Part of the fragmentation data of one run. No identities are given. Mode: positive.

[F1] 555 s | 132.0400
abundant (above 50% of base peak): m/z 86.1221 88.9767
low abundance (below 15%): m/z 87.0076 87.9946 90.1141 100.0444 104.0904 114.0981

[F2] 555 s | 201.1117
abundant (above 50% of base peak): m/z 129.1057 183.1114
less abundant (15-50%): m/z 111.0912
low abundance (below 15%): m/z 101.1038 145.1538 147.1205 155.0406 157.1078 159.1849 169.0443 173.0583

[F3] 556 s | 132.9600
abundant (above 50% of base peak): m/z 88.9317
less abundant (15-50%): m/z 101.0364 105.0423
low abundance (below 15%): m/z 87.0907 88.0828 115.0314

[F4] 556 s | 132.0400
abundant (above 50% of base peak): m/z 88.9790
low abundance (below 15%): m/z 87.0449 88.0487 100.0267 105.0239 114.0472

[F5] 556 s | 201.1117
abundant (above 50% of base peak): m/z 129.0833 183.1150
less abundant (15-50%): m/z 111.1013
low abundance (below 15%): m/z 101.1316 142.1331 145.1813 147.0667 155.0697 157.0195 169.1364 171.0674 173.0632 186.1250

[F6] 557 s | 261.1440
abundant (above 50% of base peak): m/z 244.1594
less abundant (15-50%): m/z 198.0899 243.1754
low abundance (below 15%): m/z 130.1146 215.1604 229.0930

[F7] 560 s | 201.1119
abundant (above 50% of base peak): m/z 129.0938 183.1072
less abundant (15-50%): m/z 111.0835
low abundance (below 15%): m/z 101.1135 147.0420 155.0555 156.9989 169.0486 171.0100 173.0690

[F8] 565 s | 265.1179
abundant (above 50% of base peak): m/z 147.1591 219.1860
less abundant (15-50%): m/z 220.2233 221.1713 223.1171 237.1470
low abundance (below 15%): m/z 205.1677 233.2274 249.2217

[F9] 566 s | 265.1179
abundant (above 50% of base peak): m/z 247.2709
low abundance (below 15%): m/z 136.1363 147.1233 219.1211

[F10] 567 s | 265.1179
abundant (above 50% of base peak): m/z 247.2545
low abundance (below 15%): m/z 136.1531 147.1426 219.1775

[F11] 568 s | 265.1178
abundant (above 50% of base peak): m/z 130.1431
less abundant (15-50%): m/z 247.2267
low abundance (below 15%): m/z 147.1243 219.1377

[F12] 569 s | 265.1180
abundant (above 50% of base peak): m/z 130.1162 247.2029
low abundance (below 15%): m/z 136.1333 147.1221 219.1545

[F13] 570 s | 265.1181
abundant (above 50% of base peak): m/z 248.3138
less abundant (15-50%): m/z 130.0844 247.1806
low abundance (below 15%): m/z 129.1484 219.1021

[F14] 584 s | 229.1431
abundant (above 50% of base peak): m/z 211.1771
less abundant (15-50%): m/z 129.1028 147.0973
low abundance (below 15%): m/z 111.1075 141.0735 193.1240 197.1148 201.0843

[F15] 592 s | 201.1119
abundant (above 50% of base peak): m/z 129.0695 183.0578
less abundant (15-50%): m/z 111.0877
low abundance (below 15%): m/z 101.0908 147.0708 155.1018 157.0280 169.0549 173.0211

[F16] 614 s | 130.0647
abundant (above 50% of base peak): m/z 74.0802 84.0950 87.0185
less abundant (15-50%): m/z 103.1356 112.0959
low abundance (below 15%): m/z 71.0659 85.0127 86.0360 99.0633 99.9982 101.1203 109.0734

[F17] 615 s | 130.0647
abundant (above 50% of base peak): m/z 74.1013 84.0744 86.9867
less abundant (15-50%): m/z 86.0099 88.0965 98.1318 102.1402 103.1091 112.1476 113.1509
low abundance (below 15%): m/z 70.0832 85.0522 91.0701 99.1247 100.1219 101.0928

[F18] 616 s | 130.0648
abundant (above 50% of base peak): m/z 74.0586 87.0230
less abundant (15-50%): m/z 102.1244 103.1398
low abundance (below 15%): m/z 85.0594 97.0114 99.0813 100.0916 101.1232

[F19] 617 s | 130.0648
abundant (above 50% of base peak): m/z 86.9864
less abundant (15-50%): m/z 84.9849 86.0456 98.1242 99.0700 102.1247 103.0814 112.1368 113.1302
low abundance (below 15%): m/z 58.0775 101.0363 116.0359

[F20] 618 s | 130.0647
abundant (above 50% of base peak): m/z 74.0663 84.0733 87.0021
less abundant (15-50%): m/z 88.0856 98.0568 102.1376 113.0975
low abundance (below 15%): m/z 70.1043 84.9937 86.1156 99.0880 101.0674

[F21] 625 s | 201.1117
abundant (above 50% of base peak): m/z 129.0844 183.1272
less abundant (15-50%): m/z 111.0876
low abundance (below 15%): m/z 101.1038 159.1501 169.1043 173.1135

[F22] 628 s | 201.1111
abundant (above 50% of base peak): m/z 129.0328 183.0895
less abundant (15-50%): m/z 111.0918
low abundance (below 15%): m/z 147.0685 159.1280 169.0369 173.1292 174.0950

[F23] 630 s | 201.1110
abundant (above 50% of base peak): m/z 129.0915 183.0881
less abundant (15-50%): m/z 111.0628
low abundance (below 15%): m/z 101.0567 147.0764 155.0649 157.1621 159.1975 169.0706 173.1162

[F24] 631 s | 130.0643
abundant (above 50% of base peak): m/z 84.0849 87.0925
less abundant (15-50%): m/z 86.0641 102.0900 112.0978 113.0761
low abundance (below 15%): m/z 97.0399 98.1098 99.0943 101.1252

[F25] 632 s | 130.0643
abundant (above 50% of base peak): m/z 87.0183 112.1212
less abundant (15-50%): m/z 74.0891 85.0496 86.1025 98.1097 99.0490
low abundance (below 15%): m/z 55.9670 58.0317 60.0902 100.0720 110.0671 111.0686

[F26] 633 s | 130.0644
abundant (above 50% of base peak): m/z 84.0892 86.9688
less abundant (15-50%): m/z 112.1367 113.1535
low abundance (below 15%): m/z 85.0470 86.0265 99.0363 103.0818

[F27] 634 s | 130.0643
abundant (above 50% of base peak): m/z 87.0557
less abundant (15-50%): m/z 74.0903 86.0380 99.0560
low abundance (below 15%): m/z 91.1285 99.9880 101.1041 103.1111 113.1225 115.1235

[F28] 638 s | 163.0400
abundant (above 50% of base peak): m/z 133.0764
less abundant (15-50%): m/z 130.9644
low abundance (below 15%): m/z 107.0923 120.9582 132.0742 134.1004 135.0242 145.1672 149.0791

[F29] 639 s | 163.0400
abundant (above 50% of base peak): m/z 133.0693
less abundant (15-50%): m/z 130.9957 135.0745
low abundance (below 15%): m/z 121.0995 132.0216 134.1241 145.0359 149.0834

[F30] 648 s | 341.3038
abundant (above 50% of base peak): m/z 285.3252 309.2927
less abundant (15-50%): m/z 109.1118 123.1240 137.1402 267.3136 277.2851 323.2864
low abundance (below 15%): m/z 103.1043 111.1413 151.1698 165.1830 173.0873 179.1564 187.0924 201.1769 215.1737 229.2800 243.2476 249.2846 265.2888 281.2407 285.9939 291.2936 295.1858 336.2525

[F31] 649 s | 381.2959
abundant (above 50% of base peak): m/z 181.1133 223.1435 321.2845 335.3483 339.2263 349.2797 353.3152 363.3288
less abundant (15-50%): m/z 205.1093 210.0978 279.2412 280.2435 291.2513 295.1873 301.3115 345.3474 364.3083
low abundance (below 15%): m/z 139.0334 141.0968 167.2047 203.2439 211.1192 261.2597 281.2123 283.3206 305.3723 307.3216 319.2101 323.3727 324.3110 325.2401 336.2885 337.1928 354.3672 362.3495 366.3459

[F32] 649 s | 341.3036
abundant (above 50% of base peak): m/z 309.3851
less abundant (15-50%): m/z 137.1817 151.1859 179.2138 187.1833 291.3541 323.3677
low abundance (below 15%): m/z 121.1642 139.1556 153.1778 157.0799 163.2073 165.2058 167.2025 173.1339 201.1593 209.2417 227.2240 229.2402 254.1366 257.2483 281.2920 284.3149 295.3329 297.2922 298.2573 299.2632 313.2899 336.3086

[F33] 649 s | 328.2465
abundant (above 50% of base peak): m/z 269.2647
low abundance (below 15%): m/z 149.1359 167.1557

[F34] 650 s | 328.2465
abundant (above 50% of base peak): m/z 269.2688
low abundance (below 15%): m/z 149.1550 167.1808

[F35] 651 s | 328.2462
abundant (above 50% of base peak): m/z 269.2489
low abundance (below 15%): m/z 149.1668 167.1591 283.1762 310.3389

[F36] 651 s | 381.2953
abundant (above 50% of base peak): m/z 181.1189 353.3446 363.3387
less abundant (15-50%): m/z 167.0875 209.1270 210.0356 211.1587 223.2418 279.2046 321.3162 325.2625 335.2766 336.2325 338.3519 339.3390 349.3470 362.3885 364.3345
low abundance (below 15%): m/z 173.0479 203.2219 205.2106 251.2575 267.2959 268.2635 269.2235 281.3185 284.3111 293.3407 301.2776 324.3317 337.3137 345.3639 348.3602 352.6527 354.4065 372.1594

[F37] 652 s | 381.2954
abundant (above 50% of base peak): m/z 210.0704 353.3004 363.3022
less abundant (15-50%): m/z 167.1089 181.1188 209.1956 223.2359 280.2635 281.3231 284.2390 321.3491 339.2700 349.2589 362.2946 364.4490
low abundance (below 15%): m/z 170.1318 173.1203 205.1181 211.1449 213.1641 252.2534 279.1557 283.2809 291.1652 295.1794 301.3749 310.3524 324.6694 325.2901 336.2936 337.2585 338.3329 345.2948 354.3112 371.8537 372.7822

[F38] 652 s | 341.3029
abundant (above 50% of base peak): m/z 309.3394
less abundant (15-50%): m/z 111.1457 137.1456 151.1629 161.1499 179.2086 249.3096 277.2599 281.2522 291.3162 323.3181
low abundance (below 15%): m/z 117.1341 125.1505 135.1558 139.1270 149.1395 163.1744 165.1734 167.1584 173.1243 187.1934 193.1588 197.1466 201.1543 215.1701 229.2161 243.1475 254.1618 282.2731 295.2327 298.1542 305.2648 308.7146 313.1922 324.2192 336.2992

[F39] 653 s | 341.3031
abundant (above 50% of base peak): m/z 267.3095 309.3218
less abundant (15-50%): m/z 111.1491 123.1519 137.1239 151.1699 179.1730 277.3162 281.2935 323.3719
low abundance (below 15%): m/z 121.1344 125.1559 131.1687 139.1568 157.0707 161.1573 163.2027 165.1818 167.1364 173.1782 187.0993 193.0810 201.1722 215.1935 227.1302 229.2462 243.3022 254.2067 263.2625 282.2124 291.3127 295.2331 298.2408 305.3142 313.2722 322.3095

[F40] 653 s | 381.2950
abundant (above 50% of base peak): m/z 210.0811 280.2335 363.3638
less abundant (15-50%): m/z 167.1148 181.2066 209.0609 211.1273 223.1947 279.1993 284.2727 321.3005 335.3846 337.2826 339.2193 349.2836 352.1941 353.3741 364.3651
low abundance (below 15%): m/z 121.0094 139.1193 205.1236 251.2039 252.2201 253.2139 281.3356 282.2230 291.3106 293.3487 299.2847 311.3024 323.3516 325.3253 336.4117 345.2314 350.2870 358.7777

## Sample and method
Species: Homo sapiens
Mass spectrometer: LTQ Orbitrap Velos (Thermo Scientific)
Study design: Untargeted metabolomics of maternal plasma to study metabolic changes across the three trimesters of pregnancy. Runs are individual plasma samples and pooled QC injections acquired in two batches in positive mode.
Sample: material: maternal plasma
Dataset: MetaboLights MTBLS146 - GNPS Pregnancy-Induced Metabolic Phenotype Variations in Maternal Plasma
